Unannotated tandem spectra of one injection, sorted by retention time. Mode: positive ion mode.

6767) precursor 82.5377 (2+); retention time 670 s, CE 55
m/z            интенсивность
50.9969        4
55.0551        15
56.0503        100
56.9657        45
58.5055        5
65.7432        3
67.0423        5
67.5107        9
68.2305        5
71.0299        14
71.1613        4
72.0284        4
79.0186        5
88.0238        5
92.2796        4
101.4707       4
113.4324       4
117.7048       4
117.8879       4
125.1654       4
135.9967       4
136.0026       4

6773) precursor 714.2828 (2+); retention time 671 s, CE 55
m/z            интенсивность
165.0001       4
165.0702       3
178.0779       65
179.0858       100
180.0891       12
194.0266       6
211.9768       7
239.0158       4
313.0676       4
342.0942       10

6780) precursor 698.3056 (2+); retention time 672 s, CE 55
m/z            интенсивность
162.0766       7
178.0779       55
179.0858       100
180.0881       15

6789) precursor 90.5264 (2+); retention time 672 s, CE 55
m/z            интенсивность
56.9657        8
57.9356        5
65.0394        20
67.5105        5
71.0282        5
72.0451        5
72.9379        31
76.5158        8
87.0047        36
88.0050        18
97.0100        8
98.5125        12
99.5127        6
108.9588       10
113.9641       100
115.9645       55
116.9723       15
117.9598       11
131.9745       32
133.9749       13
154.9905       13
156.9910       5

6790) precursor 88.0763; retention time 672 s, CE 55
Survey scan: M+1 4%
m/z            интенсивность
60.9388        1
70.0659        1
88.0763        100

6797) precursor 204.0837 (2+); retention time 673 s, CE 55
m/z            интенсивность
56.9656        9
72.9378        7
77.0091        30
84.0449        6
90.9482        6
91.0549        19
95.0194        10
100.0249       5
105.0703       7
113.9642       27
121.0288       6
131.9745       10
144.0808       10
146.0602       12
149.0236       21
154.9903       6
167.0380       6
178.0779       60
179.0860       100
180.0888       16
189.1145       5
304.8772       7

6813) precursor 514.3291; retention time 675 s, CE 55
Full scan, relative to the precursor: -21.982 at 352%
m/z            интенсивность
56.9656        6
57.0708        9
69.0706        4
165.0699       6
178.0781       66
179.0860       100
180.0892       12
197.0367       18
203.9835       18
241.0547       5
291.0787       13
304.8696       14
347.1407       6

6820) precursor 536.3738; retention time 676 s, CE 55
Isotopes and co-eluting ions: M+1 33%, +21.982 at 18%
m/z            интенсивность
178.0779       65
179.0859       100
180.0893       11
284.2954       4

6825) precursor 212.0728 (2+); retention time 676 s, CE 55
m/z            интенсивность
56.9656        16
149.0276       11
167.0382       22
169.0174       4
176.0385       5
178.0542       18
178.0779       53
179.0859       100
180.0891       14
187.0278       4
192.0334       3
196.0647       7

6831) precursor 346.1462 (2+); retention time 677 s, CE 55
m/z            интенсивность
56.9656        8
105.0703       5
160.0648       3
167.0380       7
178.0542       8
178.0779       79
179.0861       100
180.0891       21
196.0653       3
203.5952       7
206.0705       4
241.0538       13
255.0331       6
273.0434       15
291.0542       3
304.8675       6

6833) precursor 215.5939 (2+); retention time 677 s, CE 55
m/z            интенсивность
56.9656        21
140.0383       3
142.0541       5
158.0489       8
160.0649       12
162.0802       5
178.0780       58
179.0860       100
180.0892       15
206.0703       16
224.0809       7
273.0441       3
304.8737       10

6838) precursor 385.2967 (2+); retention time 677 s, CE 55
m/z            интенсивность
57.0708        7
63.0005        4
67.0551        6
80.0269        11
81.0706        30
83.0863        4
84.0815        12
95.0862        10
102.0919       28
120.0578       100
122.0550       11
123.1172       28
146.0731       8
178.0781       18
179.0860       31
204.0650       7
204.0763       5
304.8656       8
310.3109       17
311.2949       40
312.2981       8
368.3527       10

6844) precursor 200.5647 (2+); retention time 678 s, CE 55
m/z            интенсивность
56.9657        6
74.8972        4
86.0970        5
90.9482        4
91.0549        24
92.0582        4
105.0704       15
130.0653       4
131.9746       20
149.0052       11
165.0002       9
165.0701       9
166.9791       4
167.0004       7
172.0061       4
178.0780       97
179.0864       100
180.0083       4
180.0891       23
180.9949       14
192.0337       9
208.9820       6

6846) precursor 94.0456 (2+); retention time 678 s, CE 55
m/z            интенсивность
53.0395        65
57.4816        31
58.6923        32
60.9980        34
67.0550        93
69.8176        29
70.6454        30
71.0299        100
74.3076        33
74.3514        29
75.7182        30
77.0395        42
80.5192        32
91.0549        53
100.3326       28
105.0453       78
106.2108       30
135.3188       31
165.3815       37
166.2907       33
174.4326       29
182.7470       34

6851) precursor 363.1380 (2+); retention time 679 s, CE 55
m/z            интенсивность
56.9657        7
149.0278       8
167.0381       18
178.0542       24
178.0779       74
179.0859       100
180.0891       12
196.0646       9
219.0804       3
241.0538       9
255.0324       3
273.0436       9
304.8621       4
304.8845       4
344.1328       4

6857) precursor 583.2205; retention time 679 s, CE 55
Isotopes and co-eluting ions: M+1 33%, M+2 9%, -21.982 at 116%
m/z            интенсивность
56.9655        5
57.0709        6
70.0659        9
71.0600        7
75.0987        5
119.9107       5
157.0696       5
169.0824       6
178.0781       57
179.0860       100
180.0892       14
304.8701       14
413.7174       6
501.2247       6

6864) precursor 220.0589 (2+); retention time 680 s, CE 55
m/z            интенсивность
91.0549        13
95.0860        3
105.0704       13
107.0861       3
148.0080       3
149.0050       7
161.0963       5
164.9999       8
165.0703       9
166.9789       3
177.1278       12
178.0779       68
179.0860       100
180.0892       12
180.9949       5
192.0334       31
194.0266       4
194.0493       3
203.1434       9
210.0442       13

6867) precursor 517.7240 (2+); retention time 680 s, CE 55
m/z            интенсивность
167.0381       6
178.0541       13
178.0779       51
179.0858       100
180.0891       14
196.0646       4
207.6616       3
241.0537       5
273.0434       6
344.1317       3

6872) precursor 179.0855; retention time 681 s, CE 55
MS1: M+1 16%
m/z            интенсивность
177.0702       2
179.0859       100

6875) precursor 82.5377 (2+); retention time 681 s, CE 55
m/z            интенсивность
52.0795        4
55.0550        16
55.6968        3
56.0503        100
56.8360        4
56.9657        51
58.5055        4
60.9358        4
63.4261        4
67.5107        13
68.0932        3
68.4882        3
68.6032        4
71.0298        14
71.4909        4
74.4165        4
74.4701        4
77.7013        4
79.0186        6
100.0247       8
138.8415       4
148.4657       4

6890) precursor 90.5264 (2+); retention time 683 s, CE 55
m/z            интенсивность
56.9656        7
57.9357        5
65.0395        9
71.2658        4
72.9379        22
77.9995        4
87.0047        32
88.0049        17
97.0103        13
98.5126        7
108.9588       5
113.9641       100
114.9678       5
115.9645       50
116.9723       20
117.9600       12
131.9745       31
133.9751       15
135.9703       5
139.9884       4
154.9904       9
156.9908       5

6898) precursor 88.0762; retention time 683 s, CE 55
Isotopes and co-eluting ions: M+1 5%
m/z            интенсивность
69.0704        1
70.0659        1
71.0961        1
83.1018        1
88.0763        100

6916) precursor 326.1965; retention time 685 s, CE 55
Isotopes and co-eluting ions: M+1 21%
m/z            интенсивность
57.0707        3
69.0706        3
81.0706        3
86.0971        3
88.0762        3
93.0372        6
130.0652       7
137.0087       4
152.0623       5
153.0037       23
153.0700       4
155.0193       27
171.0141       100
172.0138       5
172.9935       5
178.0779       12
179.0860       23
180.0892       7
194.0301       8
204.8047       4
233.0366       4
304.8733       4

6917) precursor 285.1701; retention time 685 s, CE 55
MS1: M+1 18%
m/z            интенсивность
137.0087       4
153.0036       19
155.0192       26
156.9986       5
171.0142       100
172.0133       4
172.9935       5
178.0354       4
194.0303       8

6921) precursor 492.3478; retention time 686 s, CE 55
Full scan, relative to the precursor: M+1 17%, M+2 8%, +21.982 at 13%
m/z            интенсивность
57.0707        3
69.0706        4
88.0764        4
178.0779       55
179.0858       100
180.0889       8
252.2688       4
267.0414       3
271.0604       3
304.8792       5

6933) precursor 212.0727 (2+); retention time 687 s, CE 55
m/z            интенсивность
56.9656        17
107.0002       9
114.9976       4
116.0056       11
120.0812       3
124.0029       9
149.0277       10
157.0445       4
165.0701       15
166.0734       4
167.0382       25
169.0174       6
176.0383       5
177.0703       3
178.0541       19
178.0779       75
179.0859       100
180.0892       14
183.0807       11
192.0335       3
193.0655       6
196.0647       8

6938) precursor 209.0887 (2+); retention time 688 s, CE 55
m/z            интенсивность
56.9657        5
67.0551        5
81.0706        7
93.0706        9
95.0861        15
107.0862       8
117.9599       13
118.9678       5
120.0811       14
149.1331       6
152.0625       9
153.0702       30
165.0704       8
166.0779       4
172.0286       7
178.0781       9
179.0863       17
181.0650       100
182.0687       5
203.6056       12
304.8649       7
304.8860       5

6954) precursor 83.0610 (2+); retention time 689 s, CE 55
m/z            интенсивность
55.0551        13
56.0503        89
60.8578        4
71.0297        5
71.2004        3
83.0610        100
96.9043        3
162.8328       3

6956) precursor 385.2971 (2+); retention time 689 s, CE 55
m/z            интенсивность
57.0707        6
63.0004        7
67.0550        7
80.0269        9
81.0706        37
84.0814        11
95.0861        7
102.0918       31
120.0578       100
121.0613       5
122.0547       11
123.1171       26
146.0733       6
178.0778       8
179.0859       14
180.0890       6
206.0403       6
304.8796       4
310.3114       5
311.2945       33
312.2983       6
368.3528       9

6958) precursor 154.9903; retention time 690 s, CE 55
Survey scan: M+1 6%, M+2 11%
m/z            интенсивность
70.0658        4
71.9410        3
72.9379        100
90.9483        63
98.0718        4
98.9846        3
107.0075       4
108.9587       8
112.0872       4
113.9641       67
114.1028       5
130.0098       5
131.9745       27
154.9904       10

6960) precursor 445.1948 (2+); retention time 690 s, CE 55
m/z            интенсивность
72.9379        10
73.0476        22
91.0579        50
105.0340       83
114.0739       13
149.0235       65
166.9797       33
167.0557       24
178.0780       33
179.0859       100
180.0891       22
181.0350       10
182.9743       11
193.9940       10
194.9741       55
196.9749       12
212.9847       16
220.9538       12
225.0432       13
238.9641       35
251.0369       24
342.9968       10

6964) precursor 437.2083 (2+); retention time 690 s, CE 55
m/z            интенсивность
95.0863        12
130.0102       13
131.0381       11
149.0236       13
149.0488       34
167.0591       13
178.0782       16
179.0858       36
186.0075       23
195.0129       54
197.0124       50
206.5206       12
215.0228       11
222.9918       21
235.0645       14
241.0020       40
253.0749       100
254.0785       13
271.0853       44
276.0912       14
279.0544       33
297.0649       58

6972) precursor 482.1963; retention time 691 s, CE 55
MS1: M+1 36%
m/z            интенсивность
56.9656        3
107.0497       5
123.0444       7
133.0651       4
178.0779       39
179.0858       100
180.0892       8
253.0756       4

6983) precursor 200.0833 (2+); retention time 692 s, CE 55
m/z            интенсивность
56.9657        78
57.0707        50
74.0973        55
81.0705        19
91.0547        19
100.0762       24
130.0654       26
131.0386       19
131.9743       38
147.0331       23
149.0488       56
164.9998       18
178.0779       100
179.0861       96
181.0173       20
192.0337       34
197.0125       45
211.0378       17
215.0227       37
253.0754       81
271.0855       53
276.0914       18

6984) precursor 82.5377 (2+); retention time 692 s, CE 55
m/z            интенсивность
55.0551        5
56.0504        100
56.9657        8

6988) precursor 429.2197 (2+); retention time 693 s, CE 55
m/z            интенсивность
105.0340       30
146.0603       14
147.0634       10
178.0189       47
178.0779       15
178.5199       12
179.0863       58
180.0894       50
181.0348       86
181.0925       14
182.0357       14
187.0241       100
187.5253       27
189.5269       22
198.5322       15
199.0454       63
202.4024       22
237.0969       10
255.1076       13
311.0400       30
329.0506       22
385.1137       14

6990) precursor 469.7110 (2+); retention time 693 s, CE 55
m/z            интенсивность
81.0705        4
105.0340       4
146.0601       4
147.0329       5
149.0486       15
167.0591       5
178.0779       51
179.0859       100
180.0891       17
181.0346       7
187.0239       5
188.0710       5
197.0121       6
199.0455       5
241.0019       3
253.0745       13
271.0852       10
281.0488       4
297.0433       3
297.0646       7
312.2971       4
353.1062       4

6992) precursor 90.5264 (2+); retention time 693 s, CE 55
m/z            интенсивность
57.9356        8
59.9311        4
65.0394        14
65.6841        5
71.2028        5
72.0452        5
72.9377        21
78.7861        4
87.0047        33
88.0048        10
97.0100        11
98.5126        11
99.5127        10
108.9586       8
113.9641       100
115.9645       59
116.9723       18
117.9599       15
131.9744       26
133.9748       15
154.9903       9
156.9910       10

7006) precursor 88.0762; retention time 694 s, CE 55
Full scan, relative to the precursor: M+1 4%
m/z            интенсивность
61.0395        1
65.9123        1
66.0314        1
70.0659        1
88.0763        100

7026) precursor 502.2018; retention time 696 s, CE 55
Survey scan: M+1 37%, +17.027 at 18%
m/z            интенсивность
70.0659        9
114.0553       4
165.0700       100
166.0735       9
178.0778       12
179.0859       16

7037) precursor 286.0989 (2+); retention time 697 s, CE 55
m/z            интенсивность
153.0036       17
155.0192       24
156.9985       4
169.0285       5
171.0141       100
171.0441       12
172.0132       10
172.9932       4
178.0353       4
178.0779       62
179.0859       78
180.0890       11
189.0549       54
194.0303       7
202.7213       3
207.0654       14
212.0709       7
215.0340       6
233.0449       5
241.0536       4
273.0435       6

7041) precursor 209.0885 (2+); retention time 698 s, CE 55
m/z            интенсивность
69.0707        7
81.0706        6
93.0706        5
95.0772        6
95.0862        6
107.0861       5
108.0893       5
109.0927       5
110.0961       5
117.9598       13
118.9679       6
120.0812       8
123.1084       6
124.1118       7
151.1396       5
152.0627       7
152.1427       5
153.0703       24
178.0782       5
179.0857       5
181.0650       100
182.0685       8

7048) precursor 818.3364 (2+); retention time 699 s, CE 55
m/z            интенсивность
171.0443       12
178.0779       71
179.0858       100
180.0891       15
189.0548       51
207.0654       9
212.0708       9
215.0340       12
233.0448       7
241.0538       9
253.0538       7
271.0644       7
273.0435       10
337.1224       4

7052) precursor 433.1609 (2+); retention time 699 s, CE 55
m/z            интенсивность
72.0815        4
165.0701       8
169.0060       9
178.0779       69
179.0859       100
180.0891       15
185.0012       6
187.0167       13
202.2619       9
205.0267       5
228.0433       5
239.0155       4
304.8772       5
335.0837       5
353.0947       14

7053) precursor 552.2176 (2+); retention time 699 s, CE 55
m/z            интенсивность
171.0443       10
178.0779       62
179.0859       100
180.0891       19
189.0548       49
202.2044       5
207.0654       12
212.0708       7
215.0340       9
233.0449       6
241.0537       8
253.0541       3
271.0647       4
273.0436       8
327.0782       8

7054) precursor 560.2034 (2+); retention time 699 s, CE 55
m/z            интенсивность
165.0702       9
169.0061       8
178.0779       71
179.0859       100
180.0892       12
185.0012       5
187.0167       11
205.0271       5
228.0431       4
239.0153       4
353.0949       15

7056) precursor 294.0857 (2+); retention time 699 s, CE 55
m/z            интенсивность
55.0551        4
65.7633        4
67.0550        10
71.0830        4
72.0451        5
72.0816        7
81.0705        8
91.0165        4
95.0861        5
100.0762       4
109.1017       6
153.6805       4
165.0700       11
178.0780       49
179.0860       100
180.0891       21
186.0197       5
204.0301       6
205.0652       6
234.0919       5
384.8831       4
577.5289       4

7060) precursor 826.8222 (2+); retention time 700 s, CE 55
m/z            интенсивность
165.0701       8
169.0060       6
178.0779       76
179.0858       100
180.0891       13
185.0009       4
187.0166       11
205.0271       4
228.0431       4
239.0156       3
335.0842       6
353.0948       22
354.0975       5

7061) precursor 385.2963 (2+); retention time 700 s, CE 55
m/z            интенсивность
57.0707        6
63.0005        4
67.0550        4
69.0707        4
80.0268        9
81.0706        34
84.0814        11
95.0862        8
102.0919       26
120.0578       100
121.0611       5
122.0548       8
123.1171       28
146.0733       4
165.0702       3
179.0859       11
181.0651       5
202.8645       15
304.8722       10
311.2948       35
312.2990       5
368.3529       8

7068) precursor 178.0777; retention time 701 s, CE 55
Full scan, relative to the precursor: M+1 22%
m/z            интенсивность
152.0622       1
176.0624       1
178.0778       100

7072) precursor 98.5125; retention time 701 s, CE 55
m/z            интенсивность
53.0395        7
55.0187        14
55.0551        100
56.0140        61
56.0504        4
56.0585        5
56.9656        5
70.0659        7
72.9379        3
82.0659        3

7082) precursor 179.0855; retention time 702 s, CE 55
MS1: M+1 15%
m/z            интенсивность
177.0701       3
179.0859       100

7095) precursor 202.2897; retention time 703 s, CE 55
m/z            интенсивность
55.0205        41
71.0702        39
71.0729        53
84.9603        43
105.0703       69
125.0816       44
171.0140       100

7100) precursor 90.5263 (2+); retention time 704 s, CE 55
m/z            интенсивность
57.9356        7
65.0394        8
68.4039        4
72.9379        20
75.4968        4
87.0047        32
88.0049        21
89.0025        5
96.0098        5
97.0100        5
98.5125        12
99.5128        5
108.9587       10
113.9641       100
114.9644       4
115.9645       68
116.9722       21
117.9601       16
131.9744       33
133.9750       14
154.9904       14
156.9912       4

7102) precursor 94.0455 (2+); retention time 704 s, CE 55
m/z            интенсивность
51.7458        32
52.7107        34
53.0394        36
53.3668        40
65.6134        35
67.0550        100
71.0298        40
85.3887        35
85.6162        31
91.0550        65
105.0453       56
105.9601       35
106.5754       35
107.5190       33
108.5524       29
125.0113       34
139.8334       32
155.5797       29
160.3898       33

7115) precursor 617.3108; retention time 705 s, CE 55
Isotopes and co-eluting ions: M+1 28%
m/z            интенсивность
84.9120        8
84.9603        10
85.0767        68
171.9930       8
178.0779       50
179.0858       100
180.0889       9
189.0547       20
202.0667       18
202.0789       18
223.0432       9
241.0538       42
253.0542       9
255.0332       16
259.0643       12
264.0696       7
271.0282       7
271.0640       10
273.0434       55
291.0542       14
296.0600       7
304.8790       22

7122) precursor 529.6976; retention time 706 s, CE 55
m/z            интенсивность
66.0126        38
74.1010        39
165.9617       32
178.0777       66
179.0855       100
375.1168       41
375.1472       38
380.4695       42
419.3043       41

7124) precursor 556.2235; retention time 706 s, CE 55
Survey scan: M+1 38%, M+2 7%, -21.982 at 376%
m/z            интенсивность
95.0609        9
112.0873       4
178.0779       57
179.0857       100
180.0890       6

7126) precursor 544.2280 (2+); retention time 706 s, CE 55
m/z            интенсивность
165.0701       10
171.0619       4
173.0773       19
174.0788       3
178.0779       71
179.0859       100
180.0892       10
191.0879       38
196.0937       4
206.8390       4
214.1044       5
255.0871       8
304.8718       3

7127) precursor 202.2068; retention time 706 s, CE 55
m/z            интенсивность
57.7232        36
61.2571        44
65.6163        37
68.3136        33
70.7198        35
71.0587        36
71.1687        37
77.2378        46
77.3466        33
80.5067        57
84.3015        41
84.9604        40
88.2590        35
114.6117       41
171.0143       100

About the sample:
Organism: Bacteroides thetaiotaomicron
Acquired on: Thermo Q-Exactive HF
Material: microbial cells
Treatment: 13C-labelled inulin tracer
Strain: ATCC 29148
Method: Fmoc-derivatization-LC-HRMS
Time: 24 h
Study: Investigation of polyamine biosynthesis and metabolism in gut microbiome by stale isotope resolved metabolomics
